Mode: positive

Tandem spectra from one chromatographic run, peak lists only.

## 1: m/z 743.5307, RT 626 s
203.030 : 48;
268.932 : 59;
322.749 : 65;
371.236 : 56;
447.288 : 48;
498.019 : 51;
551.367 : 49;
593.924 : 51;
640.433 : 65;
725.488 : 100;
725.836 : 49;
739.269 : 55;
739.645 : 56;
740.541 : 55

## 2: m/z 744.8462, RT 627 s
108.090 : 8;
175.134 : 9;
233.175 : 15;
267.175 : 6;
286.854 : 7;
697.007 : 5;
699.126 : 5;
725.834 : 9;
741.455 : 7;
742.777 : 6;
742.860 : 6;
743.221 : 7;
743.268 : 8;
744.840 : 100

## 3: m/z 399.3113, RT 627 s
117.957 : 7;
123.039 : 4;
145.115 : 4;
158.950 : 4;
275.951 : 5;
297.130 : 4;
357.941 : 4;
376.055 : 4;
388.210 : 4;
396.741 : 5;
397.197 : 6;
397.235 : 4;
397.307 : 4;
399.306 : 100

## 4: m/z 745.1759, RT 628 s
175.133 : 3;
271.148 : 4;
320.976 : 3;
325.220 : 4;
325.891 : 4;
613.425 : 5;
725.821 : 4;
729.016 : 3;
742.742 : 4;
743.196 : 7;
743.256 : 6;
743.511 : 8;
743.592 : 6;
745.177 : 100

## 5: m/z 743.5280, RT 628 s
101.091 : 59;
215.159 : 66;
313.196 : 66;
325.890 : 61;
415.943 : 56;
435.279 : 59;
530.355 : 54;
670.445 : 59;
691.942 : 56;
725.819 : 56;
737.233 : 54;
739.517 : 100;
740.255 : 62;
741.517 : 84

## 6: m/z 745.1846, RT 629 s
117.090 : 4;
175.135 : 3;
267.175 : 3;
286.860 : 5;
325.225 : 3;
389.259 : 4;
612.906 : 3;
670.954 : 3;
741.538 : 4;
742.018 : 3;
743.001 : 3;
743.190 : 7;
743.530 : 8;
745.177 : 100

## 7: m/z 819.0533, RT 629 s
305.204 : 6;
311.297 : 10;
653.425 : 7;
731.145 : 8;
752.499 : 9;
773.671 : 7;
784.334 : 8;
804.470 : 7;
815.566 : 19;
816.091 : 7;
816.566 : 8;
816.599 : 7;
817.044 : 6;
819.064 : 100

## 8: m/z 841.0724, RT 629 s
209.087 : 10;
309.288 : 12;
417.664 : 13;
641.499 : 10;
736.832 : 10;
748.999 : 12;
801.911 : 12;
818.148 : 10;
837.538 : 11;
837.597 : 11;
838.130 : 10;
838.377 : 11;
839.210 : 10;
841.072 : 100

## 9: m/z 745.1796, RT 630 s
117.090 : 5;
244.163 : 6;
286.862 : 5;
389.273 : 3;
409.272 : 3;
447.305 : 3;
496.829 : 4;
699.482 : 4;
737.500 : 3;
743.035 : 4;
743.194 : 5;
743.369 : 3;
743.518 : 8;
745.180 : 100

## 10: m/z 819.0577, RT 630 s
195.095 : 9;
215.147 : 9;
322.212 : 9;
354.146 : 9;
469.924 : 12;
512.672 : 9;
513.010 : 9;
687.466 : 9;
782.507 : 15;
789.038 : 12;
815.543 : 17;
816.063 : 10;
816.551 : 21;
819.060 : 100

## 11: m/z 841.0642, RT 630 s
311.299 : 78;
496.831 : 47;
532.361 : 53;
753.521 : 39;
777.505 : 44;
783.549 : 57;
786.876 : 46;
798.131 : 47;
819.206 : 39;
837.559 : 57;
838.086 : 100;
838.580 : 89;
839.043 : 46;
839.092 : 42

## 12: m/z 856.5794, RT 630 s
177.013 : 11;
309.289 : 14;
751.175 : 12;
784.934 : 11;
840.837 : 13;
853.068 : 12;
853.571 : 18;
854.105 : 17;
854.472 : 14;
854.566 : 16;
854.608 : 22;
854.868 : 22;
855.049 : 18;
856.583 : 100

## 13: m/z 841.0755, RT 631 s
247.835 : 9;
273.180 : 8;
311.292 : 10;
603.408 : 13;
612.416 : 8;
662.460 : 11;
746.186 : 9;
759.509 : 12;
797.553 : 8;
837.607 : 8;
838.857 : 12;
839.093 : 29;
839.427 : 12;
841.068 : 100

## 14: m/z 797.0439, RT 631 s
164.123 : 15;
208.137 : 13;
311.295 : 20;
525.853 : 12;
679.459 : 12;
744.847 : 41;
745.160 : 14;
747.745 : 14;
793.537 : 16;
794.299 : 16;
794.556 : 16;
795.072 : 16;
795.524 : 17;
797.049 : 100
